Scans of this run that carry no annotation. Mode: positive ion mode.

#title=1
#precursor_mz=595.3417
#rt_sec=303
595.3420 ... 1000
593.3280 ... 310
409.2578 ... 183
211.0970 ... 167
409.1907 ... 156
520.3458 ... 143
111.0468 ... 141
249.1447 ... 138
421.2253 ... 138
439.2237 ... 135

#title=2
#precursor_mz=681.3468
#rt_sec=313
681.3468 ... 1000
679.3760 ... 201
189.1094 ... 165
267.1248 ... 151
493.2429 ... 149
353.1359 ... 120
679.3241 ... 106
437.2099 ... 95
495.2514 ... 95
207.1379 ... 91

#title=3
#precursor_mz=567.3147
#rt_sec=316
567.3131 ... 1000
565.3215 ... 200
393.2218 ... 146
99.0462 ... 143
183.1042 ... 139
207.0924 ... 127
181.0873 ... 122
409.2185 ... 120
189.1153 ... 114
564.3168 ... 108

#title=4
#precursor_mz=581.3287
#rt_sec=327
581.3271 ... 1000
409.2216 ... 242
421.2171 ... 226
393.2282 ... 163
579.3480 ... 163
195.0974 ... 148
579.3026 ... 124
421.2571 ... 111
227.1231 ... 99
561.3029 ... 89

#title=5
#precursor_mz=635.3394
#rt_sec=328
635.3401 ... 1000
249.1104 ... 478
447.2344 ... 185
475.2326 ... 179
633.3571 ... 144
227.1276 ... 93
211.0947 ... 85
409.2163 ... 66
167.0633 ... 62
373.2245 ... 61

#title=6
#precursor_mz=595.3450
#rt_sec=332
595.3419 ... 1000
407.2409 ... 229
409.2198 ... 173
593.3289 ... 171
209.1154 ... 160
227.1306 ... 140
250.1545 ... 129
537.3399 ... 117
441.2193 ... 106
97.1009 ... 101

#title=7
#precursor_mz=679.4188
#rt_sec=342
679.4181 ... 1000
677.3990 ... 150
677.3583 ... 127
149.1299 ... 90
191.1087 ... 66
451.2323 ... 65
676.3726 ... 62
184.0758 ... 57
233.1887 ... 57
439.2478 ... 56

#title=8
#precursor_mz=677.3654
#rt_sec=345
677.3695 ... 1000
515.3188 ... 223
184.0756 ... 139
125.0974 ... 113
229.1556 ... 105
375.2155 ... 95
457.2549 ... 95
181.1156 ... 93
675.3470 ... 93
464.2755 ... 89

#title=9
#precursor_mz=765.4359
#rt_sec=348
765.4385 ... 1000
763.4189 ... 219
293.2125 ... 112
578.3421 ... 112
437.2152 ... 109
577.3389 ... 107
401.2545 ... 100
762.4252 ... 91
166.0945 ... 89
227.1296 ... 87

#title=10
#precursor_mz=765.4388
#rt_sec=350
765.4375 ... 1000
763.4182 ... 217
577.3353 ... 204
437.2144 ... 172
763.5034 ... 121
184.0729 ... 99
593.3514 ... 98
211.0957 ... 96
415.2355 ... 96
227.1275 ... 93

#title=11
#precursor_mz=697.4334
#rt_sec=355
193.1247 ... 1000
695.3983 ... 869
293.2126 ... 552
371.1607 ... 552
133.0990 ... 523
223.1344 ... 523
229.1589 ... 523
695.4783 ... 523
227.1293 ... 505
267.1480 ... 486

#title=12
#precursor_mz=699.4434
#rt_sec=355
699.4423 ... 1000
189.1124 ... 107
697.4286 ... 88
227.1243 ... 79
245.1414 ... 75
165.1259 ... 52
277.1844 ... 50
189.0950 ... 48
199.1374 ... 44
151.1161 ... 44

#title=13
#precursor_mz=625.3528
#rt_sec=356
622.0298 ... 1000
623.0322 ... 432
540.0035 ... 168
558.0142 ... 117
125.0974 ... 110
475.9957 ... 95
541.0119 ... 76
151.1120 ... 72
227.1278 ... 69
477.9973 ... 64

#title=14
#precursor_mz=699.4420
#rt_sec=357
699.4417 ... 1000
697.4241 ... 168
401.2262 ... 120
211.0913 ... 100
184.0755 ... 96
293.2133 ... 92
462.2638 ... 88
227.1306 ... 83
245.1348 ... 78
475.2305 ... 71

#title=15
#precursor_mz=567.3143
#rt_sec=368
567.3137 ... 1000
193.1170 ... 203
133.0853 ... 195
565.3322 ... 168
357.2301 ... 144
565.3673 ... 142
153.0906 ... 134
105.0709 ... 115
145.0602 ... 115
271.1501 ... 104

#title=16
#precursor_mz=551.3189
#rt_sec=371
551.3171 ... 1000
391.2084 ... 312
549.3442 ... 203
263.1993 ... 144
251.1318 ... 139
207.1382 ... 123
347.2241 ... 123
138.0335 ... 117
251.1823 ... 117
291.1952 ... 115

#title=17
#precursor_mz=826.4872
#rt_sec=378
245.1382 ... 1000
313.2729 ... 952
227.1274 ... 717
483.3693 ... 559
189.1099 ... 252
314.2758 ... 212
246.1421 ... 174
171.1016 ... 108
228.1306 ... 108
209.1206 ... 87

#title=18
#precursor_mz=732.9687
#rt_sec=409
283.2628 ... 1000
284.2653 ... 379
133.0857 ... 222
177.1109 ... 166
89.0592 ... 74
311.2917 ... 68
283.1742 ... 64
221.1384 ... 55
377.2140 ... 42
285.2713 ... 41

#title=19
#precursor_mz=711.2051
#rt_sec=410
283.2625 ... 1000
284.2658 ... 327
133.0854 ... 200
89.0606 ... 161
177.1111 ... 159
311.2941 ... 132
709.4460 ... 126
708.4905 ... 109
283.1737 ... 69
707.4935 ... 63

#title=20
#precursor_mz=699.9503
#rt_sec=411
283.2621 ... 1000
284.2664 ... 243
133.0849 ... 204
177.1107 ... 162
89.0594 ... 136
311.2923 ... 136
95.0838 ... 70
115.0755 ... 58
283.1755 ... 54
188.1026 ... 54

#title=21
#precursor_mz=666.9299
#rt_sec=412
283.2620 ... 1000
284.2653 ... 313
133.0854 ... 174
177.1125 ... 151
89.0597 ... 136
184.0719 ... 127
311.2937 ... 120
221.1347 ... 89
377.2201 ... 56
663.4642 ... 49

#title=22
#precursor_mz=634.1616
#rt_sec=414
283.2622 ... 1000
311.2920 ... 248
133.0880 ... 192
284.2665 ... 158
177.1125 ... 135
89.0599 ... 79
377.2134 ... 78
184.0711 ... 68
333.1909 ... 66
285.2694 ... 59

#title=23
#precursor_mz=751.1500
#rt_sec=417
283.2625 ... 1000
311.2933 ... 492
284.2655 ... 317
133.0846 ... 269
177.1131 ... 197
312.2975 ... 133
89.0609 ... 97
221.1367 ... 65
749.4523 ... 63
227.1295 ... 62

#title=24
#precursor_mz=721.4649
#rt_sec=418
283.2632 ... 1000
284.2665 ... 249
133.0856 ... 136
177.1114 ... 125
311.2934 ... 105
89.0599 ... 85
377.2155 ... 66
221.1362 ... 50
719.4444 ... 45
333.1892 ... 41

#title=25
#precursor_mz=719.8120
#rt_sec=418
283.2628 ... 1000
284.2657 ... 173
311.2935 ... 168
177.1127 ... 90
133.0855 ... 78
89.0611 ... 45
312.2955 ... 44
221.1406 ... 43
717.4229 ... 42
227.1299 ... 40

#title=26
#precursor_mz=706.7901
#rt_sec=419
283.2622 ... 1000
284.2666 ... 288
133.0849 ... 226
311.2957 ... 143
89.0596 ... 120
177.1115 ... 107
283.1761 ... 55
117.0918 ... 47
134.0884 ... 41
227.1273 ... 37

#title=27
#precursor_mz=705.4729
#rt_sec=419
283.2626 ... 1000
133.0853 ... 189
284.2649 ... 170
311.2949 ... 150
177.1131 ... 100
89.0602 ... 74
285.2705 ... 69
283.1733 ... 67
227.1276 ... 42
102.0677 ... 41

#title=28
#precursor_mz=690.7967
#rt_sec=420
283.2618 ... 1000
311.2944 ... 504
133.0871 ... 253
89.0598 ... 150
284.2653 ... 147
177.1142 ... 97
227.1289 ... 66
312.2938 ... 64
117.0900 ... 58
283.1715 ... 56

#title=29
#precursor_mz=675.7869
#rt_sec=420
283.2621 ... 1000
284.2646 ... 210
311.2920 ... 203
133.0846 ... 144
177.1099 ... 107
377.2122 ... 80
227.1259 ... 68
283.1705 ... 63
221.1397 ... 56
285.2715 ... 51

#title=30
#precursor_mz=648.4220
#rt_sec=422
283.2627 ... 1000
311.2924 ... 237
284.2644 ... 234
133.0854 ... 213
177.1100 ... 154
89.0599 ... 129
377.2154 ... 98
421.2401 ... 91
227.1302 ... 90
221.1397 ... 73

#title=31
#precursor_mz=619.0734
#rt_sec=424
283.2625 ... 1000
311.2924 ... 499
540.0063 ... 450
284.2664 ... 448
177.1136 ... 254
477.9856 ... 169
89.0566 ... 163
413.9764 ... 157
285.2643 ... 150
221.1393 ... 121

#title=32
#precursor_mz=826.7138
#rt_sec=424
311.2941 ... 1000
283.2622 ... 641
133.0850 ... 476
312.2955 ... 284
177.1122 ... 235
89.0597 ... 223
284.2672 ... 143
221.1396 ... 127
421.2434 ... 87
117.0900 ... 84

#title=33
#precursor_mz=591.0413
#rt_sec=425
283.2629 ... 1000
311.2923 ... 474
589.4260 ... 441
284.2664 ... 400
133.0846 ... 205
377.2116 ... 194
177.1120 ... 129
349.1806 ... 114
89.0608 ... 111
317.2527 ... 102

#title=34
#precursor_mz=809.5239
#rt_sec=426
283.2622 ... 1000
311.2928 ... 304
284.2659 ... 238
133.0854 ... 116
177.1120 ... 101
312.2999 ... 77
285.2692 ... 70
87.0447 ... 56
89.0611 ... 51
221.1371 ... 44

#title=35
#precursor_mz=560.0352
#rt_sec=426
283.2620 ... 1000
133.0855 ... 373
311.2908 ... 358
177.1121 ... 285
89.0601 ... 267
284.2664 ... 225
421.2324 ... 192
261.1478 ... 188
312.2975 ... 171
221.1391 ... 146

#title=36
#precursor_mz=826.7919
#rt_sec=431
311.2937 ... 1000
133.0854 ... 236
312.2976 ... 230
177.1110 ... 208
221.1374 ... 100
89.0598 ... 77
309.2794 ... 56
313.3004 ... 55
283.2648 ... 50
377.2148 ... 50

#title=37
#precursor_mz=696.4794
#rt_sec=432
283.2628 ... 1000
311.2925 ... 802
133.0857 ... 427
284.2668 ... 273
312.2969 ... 238
89.0598 ... 182
177.1103 ... 168
694.4520 ... 133
121.1032 ... 119
184.0716 ... 113

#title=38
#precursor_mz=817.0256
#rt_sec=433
311.2959 ... 1000
177.1111 ... 265
133.0849 ... 245
312.2968 ... 224
283.2637 ... 203
283.1761 ... 158
89.0578 ... 155
371.2380 ... 124
184.0734 ... 112
815.4800 ... 110

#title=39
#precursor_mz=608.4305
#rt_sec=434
283.2638 ... 1000
311.2955 ... 343
133.0867 ... 202
284.2675 ... 163
177.1130 ... 103
312.2965 ... 72
89.0619 ... 51
377.2147 ... 44
421.2506 ... 42
221.1328 ... 40

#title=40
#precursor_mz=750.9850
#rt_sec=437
311.2934 ... 1000
133.0853 ... 231
177.1125 ... 192
312.2971 ... 187
89.0592 ... 148
284.2653 ... 68
283.2644 ... 65
166.0890 ... 56
377.2158 ... 55
221.1356 ... 54

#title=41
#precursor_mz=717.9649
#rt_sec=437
311.2938 ... 1000
312.2973 ... 248
133.0848 ... 174
177.1120 ... 114
89.0593 ... 95
221.1382 ... 91
283.1750 ... 76
377.2137 ... 39
283.2638 ... 37
102.0690 ... 34

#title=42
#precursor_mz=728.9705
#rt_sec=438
311.2944 ... 1000
312.2975 ... 207
177.1117 ... 148
133.0859 ... 117
188.1037 ... 84
221.1372 ... 74
89.0595 ... 72
117.0907 ... 61
421.2416 ... 56
333.1880 ... 55

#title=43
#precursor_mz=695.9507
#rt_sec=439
311.2940 ... 1000
133.0852 ... 270
312.2955 ... 240
177.1108 ... 146
89.0604 ... 55
221.1407 ... 47
283.1762 ... 47
421.2417 ... 44
693.4604 ... 43
166.0882 ... 35

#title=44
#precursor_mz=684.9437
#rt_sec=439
311.2939 ... 1000
312.2970 ... 208
133.0856 ... 137
177.1120 ... 79
89.0604 ... 57
283.1721 ... 50
377.2133 ... 34
221.1389 ... 31

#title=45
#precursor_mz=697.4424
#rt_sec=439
311.2935 ... 1000
312.2960 ... 209
133.0855 ... 167
177.1094 ... 137
377.2114 ... 93
283.1753 ... 85
95.0847 ... 59
221.1361 ... 58
507.2731 ... 57
89.0586 ... 54

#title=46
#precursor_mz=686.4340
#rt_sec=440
311.2934 ... 1000
312.2964 ... 212
177.1105 ... 151
133.0849 ... 114
89.0596 ... 98
221.1361 ... 73
313.2938 ... 73
239.1522 ... 46
283.1747 ... 45
95.0856 ... 43

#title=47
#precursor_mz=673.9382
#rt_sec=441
311.2936 ... 1000
177.1108 ... 181
133.0848 ... 131
312.2979 ... 114
168.1080 ... 71
189.1132 ... 59
221.1372 ... 57
283.1764 ... 53
89.0607 ... 49
309.2796 ... 45

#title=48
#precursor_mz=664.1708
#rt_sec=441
311.2933 ... 1000
312.2961 ... 196
177.1127 ... 182
133.0854 ... 176
89.0588 ... 100
313.2982 ... 64
421.2380 ... 63
184.0733 ... 60
333.1828 ... 50
131.0704 ... 46

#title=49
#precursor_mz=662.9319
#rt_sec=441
311.2933 ... 1000
312.2968 ... 229
133.0856 ... 199
177.1119 ... 150
184.0711 ... 126
661.4309 ... 87
89.0614 ... 61
166.0867 ... 56
375.2018 ... 53
131.0684 ... 45

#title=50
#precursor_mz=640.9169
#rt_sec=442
311.2934 ... 1000
312.2954 ... 300
133.0848 ... 144
89.0591 ... 115
177.1118 ... 95
377.2146 ... 56
283.1768 ... 55
188.1004 ... 51
421.2403 ... 50
87.0455 ... 45

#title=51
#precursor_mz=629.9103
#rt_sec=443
311.2941 ... 1000
312.2965 ... 234
133.0862 ... 220
177.1094 ... 114
283.1733 ... 84
377.2107 ... 83
89.0597 ... 82
144.0743 ... 63
421.2388 ... 59
333.1812 ... 53

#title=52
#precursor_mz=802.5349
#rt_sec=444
311.2934 ... 1000
283.2622 ... 499
133.0854 ... 326
312.2974 ... 206
177.1113 ... 192
284.2650 ... 121
89.0596 ... 93
283.1727 ... 65
377.2146 ... 54
221.1354 ... 53

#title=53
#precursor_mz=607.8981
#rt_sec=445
311.2923 ... 1000
312.2967 ... 217
177.1114 ... 204
133.0860 ... 160
377.2121 ... 86
109.0998 ... 79
115.0710 ... 79
605.3943 ... 76
283.1746 ... 74
263.1601 ... 72

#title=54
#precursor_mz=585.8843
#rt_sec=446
311.2929 ... 1000
312.2961 ... 250
133.0845 ... 245
195.1178 ... 152
314.2777 ... 139
139.0780 ... 131
225.1662 ... 131
277.1803 ... 124
177.1115 ... 121
189.1129 ... 121

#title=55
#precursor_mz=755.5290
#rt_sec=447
311.2931 ... 1000
133.0849 ... 483
177.1112 ... 336
89.0581 ... 277
283.2623 ... 256
312.2934 ... 169
221.1395 ... 125
265.1672 ... 109
283.1722 ... 95
178.1161 ... 90

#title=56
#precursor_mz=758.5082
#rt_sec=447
311.2928 ... 1000
133.0861 ... 344
177.1108 ... 231
283.2619 ... 224
312.2962 ... 204
89.0598 ... 137
221.1358 ... 132
184.0720 ... 127
283.1747 ... 110
333.1865 ... 77

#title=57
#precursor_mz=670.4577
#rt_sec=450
311.2939 ... 1000
133.0861 ... 492
177.1113 ... 357
89.0592 ... 270
312.2979 ... 219
333.1880 ... 153
377.2132 ... 143
283.1738 ... 123
221.1389 ... 120
144.0753 ... 83

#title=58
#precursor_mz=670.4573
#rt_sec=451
311.2941 ... 1000
312.2964 ... 370
133.0854 ... 257
177.1119 ... 228
89.0587 ... 109
188.1043 ... 99
377.2165 ... 81
221.1393 ... 71
421.2490 ... 65
646.3924 ... 60

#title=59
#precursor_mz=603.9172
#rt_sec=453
133.0858 ... 1000
177.1114 ... 686
89.0604 ... 543
377.2166 ... 333
333.1879 ... 276
221.1374 ... 238
311.2946 ... 230
283.1743 ... 206
239.1479 ... 198
289.1620 ... 182

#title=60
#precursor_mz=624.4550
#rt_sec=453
622.0289 ... 1000
311.2941 ... 654
133.0851 ... 228
177.1115 ... 165
312.2951 ... 151
89.0597 ... 119
540.0090 ... 102
221.1372 ... 86
377.2159 ... 68
178.1152 ... 64

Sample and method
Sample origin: Homo sapiens
Instrument: maXis
Material: face skin swab
Side: Left
Method: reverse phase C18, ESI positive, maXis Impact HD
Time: clinic visit
Extract: methanol 100%
Clinical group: transplant recipients, chronic illness
Treatment: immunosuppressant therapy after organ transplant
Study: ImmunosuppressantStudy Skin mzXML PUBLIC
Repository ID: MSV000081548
